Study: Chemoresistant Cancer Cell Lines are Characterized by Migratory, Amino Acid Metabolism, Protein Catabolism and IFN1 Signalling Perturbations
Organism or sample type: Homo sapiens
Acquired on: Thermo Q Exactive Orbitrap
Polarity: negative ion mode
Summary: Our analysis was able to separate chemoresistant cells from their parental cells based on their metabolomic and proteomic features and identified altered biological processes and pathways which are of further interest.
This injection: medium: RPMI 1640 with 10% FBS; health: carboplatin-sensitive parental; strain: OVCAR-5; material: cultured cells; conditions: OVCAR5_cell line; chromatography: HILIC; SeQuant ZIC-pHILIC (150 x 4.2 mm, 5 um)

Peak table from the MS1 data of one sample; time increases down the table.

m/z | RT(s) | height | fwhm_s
100.985 | 1063 | 2.8e6 | 13
98.934 | 1063 | 3.4e5 | 59
89.024 | 1064 | 2.6e6 | 8
138.860 | 1064 | 1.5e6 | 194
244.931 | 1064 | 4.0e5 | 36
138.941 | 1064 | 2.0e6 | 51
94.980 | 1067 | 2.2e6 | 119
156.952 | 1067 | 3.9e5 | 30
255.233 | 1069 | 7.7e5 | 259
196.926 | 1070 | 7.8e5 | 70
205.812 | 1070 | 2.6e5 | 37
222.885 | 1071 | 9.1e5 | 73
282.887 | 1071 | 8.4e5 | 59
261.072 | 1071 | 4.4e5 | 14
234.881 | 1072 | 4.3e5 | 57
238.897 | 1072 | 2.6e5 | 37
116.971 | 1072 | 2.5e5 | 9
152.936 | 1072 | 2.5e5 | 19
322.841 | 1073 | 4.8e5 | 42
247.057 | 1074 | 9.3e5 | 13
543.943 | 1075 | 4.4e5 | 48
285.013 | 1076 | 4.6e5 | 12
322.968 | 1076 | 3.0e5 | 11
420.799 | 1077 | 1.4e6 | 59
205.852 | 1077 | 3.1e5 | 192
160.974 | 1077 | 2.8e5 | 8
320.843 | 1078 | 1.9e6 | 67
272.838 | 1078 | 1.2e6 | 53
203.854 | 1078 | 2.6e5 | 89
358.798 | 1079 | 1.6e6 | 60
360.797 | 1079 | 4.8e5 | 66
620.711 | 1080 | 5.8e5 | 57
285.799 | 1080 | 3.4e5 | 157
97.984 | 1081 | 6.7e5 | 26
278.851 | 1081 | 3.7e5 | 66
190.892 | 1082 | 1.0e6 | 69
458.755 | 1082 | 5.9e5 | 53
422.797 | 1083 | 4.8e5 | 58
410.749 | 1083 | 3.6e5 | 41
209.827 | 1084 | 2.3e6 | 221
